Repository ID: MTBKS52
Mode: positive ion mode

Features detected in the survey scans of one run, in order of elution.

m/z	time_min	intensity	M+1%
152.040	0.72	9.0e1	-
386.928	0.72	8.6e1	-
183.970	0.72	7.7e1	-
156.018	0.72	7.4e1	-
133.000	0.72	5.9e1	-
110.268	0.72	4.8e1	-
227.985	0.72	3.7e1	-
422.891	0.72	2.5e1	-
112.971	0.73	5.4e1	-
1098.499	0.78	8.3e1	-
187.033	0.85	4.0e1	-
104.070	0.86	5.0e1	-
215.021	0.88	8.6e1	-
159.055	0.89	8.3e1	-
1141.244	0.96	6.4e1	-
881.097	0.98	3.2e1	-
553.060	0.99	5.6e1	-
104.108	0.99	5.2e1	-
501.035	1.00	6.6e1	-
102.058	1.00	2.3e1	-
862.097	1.01	1.7e1	-
775.115	1.01	3.6e1	-
138.057	1.03	3.0e1	-
897.026	1.05	1.9e1	-
396.036	1.06	5.9e1	-
277.950	1.08	2.8e1	-
396.037	1.11	4.1e1	-
102.055	1.11	1.9e1	-
133.061	1.12	4.7e1	-
141.962	1.12	3.8e1	-
114.973	1.12	1.1e1	-
147.079	1.14	8.7e1	-
104.103	1.14	2.8e1	-
169.020	1.15	8.9e1	-
434.016	1.15	1.8e1	-
115.041	1.15	9.1e0	-
130.968	1.17	1.9e1	-
438.004	1.18	1.6e1	-
161.096	1.18	1.0e1	-
113.022	1.19	3.7e1	-
